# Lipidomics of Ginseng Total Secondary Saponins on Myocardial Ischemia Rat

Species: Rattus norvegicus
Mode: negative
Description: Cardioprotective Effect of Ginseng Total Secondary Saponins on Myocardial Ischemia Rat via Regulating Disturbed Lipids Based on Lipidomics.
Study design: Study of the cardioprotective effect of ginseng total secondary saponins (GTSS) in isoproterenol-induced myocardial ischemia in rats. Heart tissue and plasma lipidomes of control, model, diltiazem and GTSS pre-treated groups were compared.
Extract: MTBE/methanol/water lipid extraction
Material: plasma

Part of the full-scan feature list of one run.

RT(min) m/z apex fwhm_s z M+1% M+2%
11.64 854.499 4.3e3 4 - - -
11.64 649.433 3.6e3 4 - - -
11.64 621.438 2.6e3 4 - - -
11.64 776.508 2.1e3 7 - - -
11.71 872.546 8.3e3 7 - - -
11.75 677.459 7.0e3 4 - - -
11.75 838.595 3.4e3 17 - - -
11.75 763.514 3.0e3 8 - - -
11.75 826.532 2.5e3 10 - - -
11.75 743.503 2.1e3 16 - - -
11.76 723.418 9.0e3 5 1 46 41
11.76 616.462 8.7e3 5 1 44 -
11.76 530.354 8.2e3 4 - - -
11.76 750.437 7.2e3 5 - - -
11.76 838.517 7.0e3 3 1 50 -
11.76 505.351 5.5e3 5 - - -
11.76 716.524 2.9e3 3 - - -
11.76 736.467 2.2e3 7 - - -
11.76 600.344 1.5e3 4 - - -
11.76 740.556 1.0e3 9 - - -
11.76 713.528 9.9e2 14 - - -
11.78 743.398 8.1e3 4 1 42 -
11.78 901.546 7.3e3 5 - - -
11.78 809.538 6.9e3 4 - - -
11.78 479.357 5.9e3 7 - - -
11.78 747.519 5.9e3 7 - - -
11.78 822.530 5.6e3 5 - - -
11.78 609.374 4.6e3 4 - - -
11.78 760.514 4.5e3 10 1 56 -
11.78 713.442 2.0e3 9 - - -
11.78 827.518 2.0e3 7 - - -
11.78 826.492 1.1e3 5 - - -
11.78 826.592 8.7e2 7 - - -
11.80 643.399 6.5e3 4 - - -
11.80 806.499 6.2e3 4 - - -
11.80 633.438 5.5e3 3 - - -
11.80 814.518 4.2e3 5 - - -
11.80 677.498 3.0e3 16 - - -
11.80 989.677 3.0e3 3 - - -
11.80 836.566 2.1e3 10 - - -
11.82 803.510 7.4e3 5 1 48 -
11.82 413.279 5.6e3 9 2 34 -
11.82 557.459 4.8e3 7 - - -
11.82 426.789 3.6e3 11 - - -
11.82 871.498 3.3e3 5 - - -
11.82 1003.691 3.0e3 8 - - -
11.82 829.513 2.4e3 5 - - -
11.82 555.443 2.2e3 10 - - -
11.84 1151.713 3.3e3 4 - - -
11.84 950.676 3.1e3 17 - - -
11.84 830.529 2.6e3 8 - - -
11.84 715.439 9.9e2 5 - - -
11.85 519.373 2.8e3 7 - - -
11.85 725.511 2.5e3 11 - - -
11.87 916.534 2.9e3 4 - - -
11.87 804.473 2.1e3 4 - - -
11.89 413.279 2.9e3 9 - - -
11.89 949.510 1.9e3 9 - - -
11.91 821.583 4.9e3 7 - - -
11.91 601.394 4.9e3 17 - - -
11.91 736.481 2.2e3 7 - - -
11.91 740.466 1.6e3 10 - - -
11.93 818.556 7.3e3 4 - - -
11.93 602.388 5.6e3 15 - - -
11.93 717.478 4.5e3 15 - - -
11.93 762.509 3.5e3 4 - - -
11.93 805.411 2.4e3 10 - - -
11.95 765.577 7.5e3 4 - - -
11.95 907.535 7.1e3 5 1 41 -
11.95 807.504 5.5e3 4 - - -
11.95 610.420 1.1e3 7 - - -
11.96 842.517 3.0e3 4 - - -
11.96 916.481 3.0e3 5 - - -
11.96 568.363 1.2e3 9 - - -
11.98 428.764 7.2e3 3 - - -
11.98 891.552 7.1e3 8 - - -
11.98 942.498 5.2e3 4 - - -
11.98 932.521 2.4e3 5 - - -
12.00 764.525 4.2e3 5 1 56 -
12.00 857.205 1.7e3 7 3 249 -
12.02 416.759 7.6e3 3 - - -
12.02 892.534 7.6e3 7 1 50 -
12.02 895.533 3.1e3 5 - - -
12.02 412.272 3.1e3 7 - - -
12.02 834.499 1.7e3 5 - - -
12.04 790.517 5.4e3 7 - - -
12.04 847.597 4.9e3 5 - - -
12.04 842.543 3.4e3 11 - - -
12.04 759.568 3.1e3 5 - - -
12.04 649.469 3.1e3 5 - - -
12.04 823.598 1.1e3 7 - - -
12.05 868.555 8.1e3 4 - - -
12.05 951.524 7.0e3 7 1 42 -
12.05 441.767 7.0e3 7 2 47 -
12.05 908.521 4.8e3 4 1 62 -
12.05 400.273 4.7e3 5 - - -
12.05 740.525 3.1e3 5 - - -
12.05 713.364 6.9e2 9 - - -
12.07 843.534 2.5e3 8 - - -
12.07 787.512 2.0e3 4 - - -
12.09 716.525 5.2e3 5 - - -
12.11 766.541 8.6e3 5 - - -
12.11 846.521 6.0e3 3 1 46 -
12.11 927.524 4.6e3 7 - - -
12.11 860.584 4.0e3 4 1 51 -
12.11 429.767 3.7e3 5 - - -
12.11 752.501 3.6e3 6 - - -
12.11 827.520 3.1e3 5 - - -
12.13 939.523 5.4e3 4 - - -
12.13 910.519 2.8e3 7 - - -
12.13 568.363 1.2e3 5 - - -
12.15 878.584 5.2e3 7 - - -
12.15 838.560 2.3e3 5 - - -
12.15 850.808 1.9e3 6 - - -
12.16 869.557 6.5e3 4 - - -
12.16 851.603 5.9e3 5 - - -
12.16 848.539 4.0e3 3 - - -
12.16 850.773 3.7e3 4 - - -
12.16 851.438 3.0e3 4 - - -
12.16 850.846 2.7e3 5 - - -
12.16 852.535 2.3e3 5 - - -
12.16 850.834 2.1e3 6 - - -
12.23 747.782 9.0e3 9 2 66 -
12.23 747.263 8.6e3 11 2 120 -
12.23 747.909 8.2e3 7 - - -
12.23 748.718 6.8e3 6 - - -
12.23 747.021 6.4e3 9 - - -
12.23 747.080 5.5e3 16 - - -
12.23 747.152 5.1e3 6 - - -
12.24 747.889 7.5e3 12 3 83 -
12.24 748.164 6.8e3 8 2 147 -
12.24 747.059 5.4e3 9 - - -
12.24 748.360 4.7e3 8 3 139 -
12.26 747.789 8.8e3 8 2 67 -
12.26 747.106 5.5e3 15 - - -
12.26 748.791 5.1e3 6 - - -
12.27 747.864 8.7e3 7 2 109 -
12.27 747.870 8.0e3 7 3 93 -
12.27 747.833 7.6e3 14 3 77 -
12.27 747.177 7.1e3 7 - - -
12.27 747.118 6.5e3 13 1 73 -
12.27 746.940 5.2e3 9 3 216 -
12.27 748.313 4.2e3 6 3 171 -
12.29 748.759 9.0e3 9 - - -
12.29 747.928 8.7e3 9 3 80 -
12.29 760.452 8.0e3 17 - - -
12.29 747.855 8.0e3 10 2 124 -
12.29 747.775 7.9e3 10 3 106 -
12.29 748.668 7.8e3 13 - - -
12.29 747.231 7.7e3 7 2 147 -
12.29 747.879 7.6e3 6 3 98 -
12.29 747.196 7.0e3 14 1 76 -
12.29 748.695 7.0e3 9 - - -
12.29 747.839 6.7e3 12 3 88 -
12.29 748.155 6.4e3 4 2 113 -
12.29 747.184 6.4e3 13 - - -
12.29 748.379 6.3e3 6 2 102 -
12.31 747.849 8.8e3 11 - - -
12.31 747.168 6.3e3 9 - - -
12.31 746.813 5.5e3 8 - - -
12.32 748.747 6.4e3 7 - - -
12.32 761.491 6.1e3 4 - - -
12.32 760.436 5.9e3 14 - - -
12.34 758.533 7.8e3 9 - - -
12.34 760.602 7.8e3 11 - - -
12.34 747.271 6.8e3 6 - - -
12.34 748.735 4.9e3 14 - - -
12.34 749.478 4.0e3 10 - - -
12.35 803.626 8.7e3 3 - - -
12.35 761.497 8.2e3 5 - - -
12.35 760.660 5.1e3 12 - - -
12.35 760.715 4.3e3 10 - - -
12.38 747.096 4.7e3 9 - - -
12.38 401.787 4.4e3 4 - - -
12.38 760.297 4.3e3 9 3 124 -
12.38 746.853 3.8e3 10 - - -
12.40 760.537 7.9e3 17 1 38 -
12.40 760.593 6.8e3 7 - - -
12.40 760.319 4.0e3 11 - - -
12.41 862.598 7.5e3 8 - - -
12.41 747.928 4.3e3 8 - - -
12.41 747.171 4.2e3 6 1 64 -
12.41 747.198 3.9e3 10 - - -
12.43 810.528 8.2e3 7 - - -
12.43 768.556 7.3e3 7 - - -
12.43 748.279 5.5e3 4 - - -
12.43 748.100 3.1e3 6 - - -
12.45 761.499 7.0e3 8 - - -
12.45 819.550 5.1e3 5 - - -
12.45 748.343 4.5e3 11 - - -
12.46 828.499 5.3e3 12 - - -
12.46 760.628 3.7e3 8 - - -
12.51 879.516 5.3e3 4 - - -
12.51 879.479 2.6e3 4 - - -
12.51 878.979 2.2e3 8 2 139 -
12.51 879.324 2.0e3 4 3 140 -
12.53 762.566 6.4e3 6 1 32 -
12.53 740.524 5.8e3 5 - - -
12.53 879.536 4.9e3 4 1 76 -
12.53 878.874 2.8e3 5 - - -
12.53 812.542 2.4e3 9 - - -
12.53 879.298 1.5e3 4 - - -
12.54 866.593 7.2e3 9 1 64 -
12.54 803.197 7.0e3 5 - - -
12.54 879.350 2.2e3 5 3 199 -
12.56 610.373 5.2e3 8 - - -
12.58 837.551 7.6e3 6 1 60 -
12.58 600.390 6.5e3 6 - - -
12.58 851.566 3.6e3 10 - - -
12.61 864.570 4.5e3 5 - - -
12.61 402.293 3.8e3 5 - - -
12.63 855.160 4.8e3 4 3 222 -
12.63 854.921 4.4e3 6 3 85 -
12.63 854.024 2.5e3 5 - - -
12.64 854.797 9.0e3 6 2 58 -
12.64 854.815 8.7e3 5 2 55 -
12.64 855.459 7.5e3 4 - - -
12.64 854.904 7.5e3 4 3 79 -
12.64 854.867 7.3e3 5 2 85 -
12.64 854.931 7.2e3 4 3 77 -
12.64 892.608 7.2e3 9 - - -
12.64 854.876 7.2e3 4 2 78 -
12.64 855.433 7.1e3 5 - - -
12.64 854.912 7.1e3 4 3 84 -
12.64 854.885 6.8e3 4 3 78 -
12.64 854.339 6.3e3 4 2 116 -
12.64 854.295 6.2e3 5 2 121 -
12.64 854.330 6.1e3 6 2 131 -
12.64 855.398 6.0e3 5 3 148 -
12.64 854.312 5.7e3 4 2 132 -
12.64 854.947 5.7e3 4 3 99 -
12.64 854.208 5.6e3 6 1 75 -
12.64 855.027 5.6e3 4 3 110 -
12.64 855.001 5.6e3 4 3 93 -
12.64 854.957 5.6e3 5 3 94 -
12.64 855.177 5.3e3 6 3 233 -
12.64 854.939 5.1e3 5 3 111 -
12.64 854.305 5.1e3 4 2 147 -
12.64 855.010 4.8e3 4 3 109 -
12.64 854.255 4.7e3 5 1 79 -
12.64 854.278 4.7e3 8 - - -
12.64 854.965 4.7e3 4 3 113 -
12.64 854.264 4.5e3 5 1 83 -
12.64 854.983 4.5e3 5 3 107 -
12.64 855.274 4.4e3 4 - - -
12.64 854.285 4.3e3 4 - - -
12.64 855.318 4.3e3 8 2 90 -
12.64 854.242 4.2e3 4 - - -
12.64 855.133 4.0e3 4 3 206 -
12.64 855.248 4.0e3 6 2 157 -
12.64 855.035 3.9e3 5 3 156 -
12.64 853.984 3.9e3 4 3 139 -
12.64 854.125 3.8e3 4 - - -
12.64 855.292 3.7e3 4 - - -
12.64 854.154 2.9e3 5 - - -
12.64 854.196 2.7e3 5 - - -
12.66 854.832 8.7e3 4 2 75 -
12.66 863.566 7.2e3 13 - - -
12.66 854.895 7.0e3 6 3 86 -
12.66 854.992 6.2e3 4 3 104 -
12.66 854.096 5.3e3 4 3 186 -
12.66 855.018 5.3e3 4 3 89 -
12.66 855.142 5.0e3 4 3 218 -
12.66 854.224 4.4e3 4 - - -
12.66 854.177 4.3e3 5 - - -
12.66 855.228 4.1e3 7 - - -
12.68 723.504 7.9e3 19 - - -
12.71 830.380 6.4e3 4 3 143 -
12.71 831.535 6.2e3 5 - - -
12.71 830.804 5.1e3 4 - - -
12.71 830.313 4.7e3 4 - - -
12.71 830.338 4.3e3 5 - - -
12.71 830.829 4.2e3 5 - - -
12.71 844.608 3.4e3 6 - - -
12.73 830.355 5.8e3 7 3 198 -
12.74 831.905 2.5e3 4 - - -
12.74 724.531 2.4e3 6 - - -
12.74 829.557 2.2e3 5 - - -
12.77 716.924 5.3e3 9 3 75 -
12.77 716.230 5.0e3 10 - - -
12.77 792.577 4.3e3 8 - - -
12.77 716.028 4.0e3 6 - - -
12.77 715.966 2.7e3 7 - - -
12.77 715.713 2.5e3 8 - - -
12.79 716.731 8.7e3 8 2 55 -
12.79 716.892 6.1e3 6 3 78 -
12.79 716.185 5.7e3 7 1 68 -
12.79 716.911 5.0e3 7 3 114 -
12.79 716.133 4.9e3 6 - - -
12.79 716.967 4.7e3 12 3 81 -
12.79 717.666 4.6e3 5 - - -
12.79 716.118 4.6e3 8 - - -
12.79 716.874 4.3e3 11 3 95 -
12.79 717.097 4.3e3 7 3 182 -
12.79 716.861 4.3e3 10 3 97 -
12.79 716.174 4.3e3 10 - - -
12.79 717.104 4.0e3 9 3 199 -
12.79 717.692 3.9e3 8 - - -
12.79 716.162 3.9e3 11 - - -
12.79 716.097 3.8e3 8 - - -
12.79 716.075 3.5e3 9 - - -
12.79 428.304 3.4e3 10 - - -
12.79 715.749 2.7e3 7 3 160 -
12.81 716.743 8.8e3 10 3 67 -
12.81 716.756 8.6e3 8 3 68 -
12.81 716.867 8.1e3 6 2 96 -
12.81 716.774 7.8e3 9 2 70 -
12.81 716.272 7.6e3 9 2 83 -
12.81 716.855 7.1e3 7 3 81 -
12.81 716.831 6.8e3 9 3 67 -
12.81 716.880 6.6e3 8 2 80 -
12.81 716.279 6.5e3 11 2 97 -
12.81 716.793 6.4e3 10 3 74 -
12.81 716.836 6.3e3 10 3 72 -
12.81 716.260 6.3e3 11 2 131 -
12.81 716.254 6.1e3 6 1 65 -
12.81 716.849 6.0e3 8 3 72 -
12.81 717.147 6.0e3 6 3 200 -
12.81 716.905 5.9e3 13 3 96 -
12.81 716.985 5.9e3 8 3 87 -
12.81 716.248 5.9e3 12 1 64 -
12.81 716.960 5.6e3 7 3 67 -
12.81 716.843 5.6e3 7 3 101 -
12.81 716.211 5.6e3 10 1 74 -
12.81 716.223 5.6e3 8 - - -
12.81 716.155 5.5e3 6 1 73 -
12.81 716.198 5.4e3 10 1 72 -
12.81 716.900 5.3e3 8 3 90 -
12.81 716.167 5.3e3 9 - - -
12.81 716.004 5.3e3 5 3 170 -
12.81 716.929 5.2e3 7 3 84 -
12.81 716.217 5.2e3 8 - - -
12.81 716.917 5.1e3 9 3 74 -
12.81 717.071 4.9e3 9 3 123 -
12.81 716.935 4.9e3 7 3 91 -
12.81 716.886 4.8e3 9 3 87 -
12.81 716.948 4.8e3 10 3 114 -
12.81 716.942 4.5e3 9 3 121 -
12.81 716.035 4.4e3 6 - - -
12.81 715.983 4.2e3 5 3 184 -
12.81 716.102 4.1e3 6 - - -
12.81 716.981 4.0e3 9 3 127 -
12.81 717.177 4.0e3 9 2 126 -
12.81 717.134 4.0e3 9 2 123 -
12.81 717.110 4.0e3 10 3 199 -
12.81 716.106 3.8e3 10 - - -
12.81 716.992 3.4e3 11 3 155 -
12.81 715.296 3.1e3 6 - - -
12.81 715.928 3.0e3 7 3 191 -
12.81 715.942 2.8e3 9 3 198 -
12.81 715.841 2.7e3 10 3 149 -
12.81 717.709 2.7e3 5 - - -
12.81 715.538 2.6e3 12 3 85 -
12.81 715.904 2.4e3 12 - - -
12.81 715.788 2.2e3 8 - - -
12.82 716.762 8.9e3 8 2 50 -
12.82 716.799 6.3e3 11 2 61 -
12.82 716.237 5.9e3 7 - - -
12.82 716.824 5.8e3 9 3 69 -
12.82 716.081 4.9e3 10 - - -
12.82 716.137 4.4e3 6 - - -
12.82 716.954 4.3e3 9 3 141 -
12.82 716.050 3.8e3 7 - - -
12.82 716.016 3.7e3 8 - - -
12.82 717.091 3.7e3 9 3 204 -
12.82 715.810 3.1e3 7 3 142 -
12.82 717.678 2.9e3 10 - - -
12.82 715.732 2.8e3 6 3 158 -
12.82 716.040 2.8e3 10 - - -
12.82 715.865 2.5e3 14 3 187 -
12.84 715.620 1.9e3 8 3 161 -
12.85 715.825 3.3e3 7 - - -
12.85 718.485 3.3e3 7 - - -
12.85 715.854 2.8e3 7 3 124 -
12.90 774.483 8.6e3 5 - - -
12.90 852.499 7.2e3 5 - - -
12.90 814.597 6.1e3 5 1 43 -
12.90 830.573 4.4e3 7 - - -
12.92 600.390 6.2e3 6 - - -
12.92 829.578 2.9e3 26 - - -
12.92 747.483 2.2e3 10 - - -
12.92 747.581 1.8e3 10 - - -
12.94 891.598 8.3e3 4 - - -
12.95 890.567 4.6e3 8 - - -
12.95 832.391 3.3e3 6 3 136 -
12.95 832.323 2.6e3 5 - - -
12.97 871.615 8.2e3 7 - - -
12.97 916.570 4.9e3 7 - - -
12.97 830.628 4.6e3 6 - - -
12.97 833.659 3.7e3 5 - - -
12.97 832.813 2.8e3 6 - - -
12.97 791.490 2.7e3 12 - - -
12.99 926.612 7.4e3 7 - - -
12.99 429.312 5.7e3 6 - - -
12.99 856.693 3.2e3 8 - - -
12.99 855.868 2.6e3 6 - - -
12.99 855.901 2.5e3 4 - - -
12.99 855.931 1.8e3 5 - - -
12.99 855.183 1.8e3 7 3 155 -
12.99 832.203 1.7e3 7 - - -
